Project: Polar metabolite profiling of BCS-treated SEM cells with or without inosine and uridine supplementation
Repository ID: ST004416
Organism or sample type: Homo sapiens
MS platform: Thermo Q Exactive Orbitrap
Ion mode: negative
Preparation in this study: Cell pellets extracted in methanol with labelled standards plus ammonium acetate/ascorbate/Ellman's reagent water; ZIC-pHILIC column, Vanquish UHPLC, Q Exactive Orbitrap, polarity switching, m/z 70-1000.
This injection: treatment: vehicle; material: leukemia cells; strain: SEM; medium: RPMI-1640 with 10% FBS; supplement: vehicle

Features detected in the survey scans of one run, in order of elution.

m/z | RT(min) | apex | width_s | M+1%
116.008 | 7.67 | 1.0e6 | 15 | -
244.023 | 7.67 | 6.9e5 | 23 | -
366.970 | 7.67 | 4.2e5 | 132 | -
199.025 | 7.67 | 2.2e5 | 8 | -
118.052 | 7.69 | 1.4e6 | 14 | -
219.051 | 7.69 | 8.7e5 | 31 | -
196.986 | 7.69 | 7.4e5 | 17 | -
382.067 | 7.69 | 4.6e5 | 18 | -
279.072 | 7.69 | 3.9e5 | 9 | -
250.029 | 7.69 | 3.8e5 | 25 | -
133.016 | 7.69 | 3.8e5 | 23 | -
384.050 | 7.69 | 3.8e5 | 13 | -
201.018 | 7.69 | 3.0e5 | 22 | -
134.896 | 7.69 | 2.6e5 | 26 | -
117.009 | 7.69 | 2.4e5 | 13 | -
134.047 | 7.69 | 1.7e5 | 15 | -
321.046 | 7.71 | 1.7e6 | 22 | -
336.062 | 7.71 | 1.5e6 | 20 | -
130.024 | 7.71 | 1.4e6 | 16 | -
391.088 | 7.71 | 1.1e6 | 13 | 23
174.962 | 7.71 | 1.0e6 | 13 | -
132.869 | 7.71 | 1.0e6 | 54 | -
233.067 | 7.71 | 8.0e5 | 15 | -
125.026 | 7.71 | 7.1e5 | 18 | -
275.040 | 7.71 | 7.1e5 | 20 | -
318.051 | 7.71 | 6.1e5 | 26 | -
332.075 | 7.71 | 5.5e5 | 33 | -
155.036 | 7.71 | 5.1e5 | 18 | -
165.097 | 7.71 | 5.0e5 | 11 | -
269.014 | 7.71 | 4.7e5 | 11 | -
178.033 | 7.71 | 4.4e5 | 13 | -
187.026 | 7.71 | 4.3e5 | 13 | -
295.067 | 7.71 | 4.1e5 | 30 | -
327.057 | 7.71 | 4.0e5 | 9 | -
212.999 | 7.71 | 3.6e5 | 18 | -
164.984 | 7.71 | 3.5e5 | 6 | -
291.072 | 7.71 | 2.8e5 | 29 | -
382.079 | 7.71 | 2.6e5 | 13 | -
175.000 | 7.71 | 2.6e5 | 16 | -
210.034 | 7.71 | 2.5e5 | 17 | -
175.089 | 7.73 | 1.3e6 | 16 | -
145.026 | 7.73 | 1.0e6 | 13 | -
193.025 | 7.73 | 5.9e5 | 20 | -
346.056 | 7.73 | 3.9e5 | 23 | -
131.025 | 7.73 | 3.6e5 | 11 | -
200.025 | 7.73 | 3.5e5 | 14 | -
166.048 | 7.73 | 3.1e5 | 9 | -
246.057 | 7.73 | 2.9e5 | 14 | -
423.058 | 7.73 | 2.7e5 | 22 | -
345.067 | 7.73 | 2.3e5 | 9 | -
178.976 | 7.73 | 2.3e5 | 22 | -
333.067 | 7.73 | 2.1e5 | 24 | -
142.016 | 7.73 | 2.0e5 | 13 | -
201.022 | 7.75 | 1.3e6 | 17 | -
175.041 | 7.75 | 1.1e6 | 6 | -
201.052 | 7.75 | 8.9e5 | 14 | -
75.009 | 7.75 | 8.4e5 | 9 | -
217.030 | 7.75 | 6.9e5 | 25 | -
215.056 | 7.75 | 6.6e5 | 14 | -
94.925 | 7.75 | 6.2e5 | 15 | -
124.989 | 7.75 | 5.2e5 | 14 | -
237.062 | 7.75 | 4.4e5 | 15 | -
191.037 | 7.75 | 4.2e5 | 6 | -
329.072 | 7.75 | 2.5e5 | 9 | -
200.998 | 7.75 | 2.2e5 | 15 | -
72.943 | 7.75 | 1.7e5 | 9 | -
112.989 | 7.77 | 1.7e6 | 22 | -
117.021 | 7.77 | 1.2e6 | 45 | -
235.046 | 7.77 | 1.2e6 | 29 | -
211.002 | 7.77 | 9.5e5 | 15 | -
390.036 | 7.77 | 8.6e5 | 31 | -
228.010 | 7.77 | 6.1e5 | 25 | -
396.970 | 7.77 | 5.6e5 | 17 | -
324.065 | 7.77 | 4.8e5 | 21 | -
183.007 | 7.77 | 4.6e5 | 14 | -
123.063 | 7.77 | 4.1e5 | 15 | -
515.088 | 7.77 | 3.5e5 | 16 | -
331.087 | 7.77 | 3.1e5 | 8 | -
163.062 | 7.77 | 2.7e5 | 16 | -
222.999 | 7.77 | 2.7e5 | 16 | -
320.051 | 7.77 | 2.4e5 | 41 | -
365.041 | 7.77 | 2.1e5 | 7 | -
145.052 | 7.77 | 1.6e5 | 21 | -
175.036 | 7.79 | 1.5e6 | 14 | -
366.056 | 7.79 | 1.2e6 | 16 | -
308.067 | 7.79 | 1.2e6 | 15 | 16
369.084 | 7.79 | 7.9e5 | 14 | -
401.057 | 7.79 | 6.6e5 | 16 | -
263.041 | 7.79 | 6.5e5 | 20 | -
278.002 | 7.79 | 6.0e5 | 10 | -
193.036 | 7.79 | 3.3e5 | 10 | -
245.007 | 7.79 | 2.7e5 | 20 | -
246.020 | 7.79 | 2.4e5 | 24 | -
174.965 | 7.81 | 1.5e6 | 14 | -
293.176 | 7.81 | 3.4e5 | 7 | -
368.088 | 7.81 | 2.5e5 | 13 | -
177.041 | 7.81 | 2.3e5 | 14 | -
147.034 | 7.81 | 2.3e5 | 9 | -
578.948 | 7.81 | 2.2e5 | 17 | -
122.026 | 7.81 | 2.0e5 | 10 | -
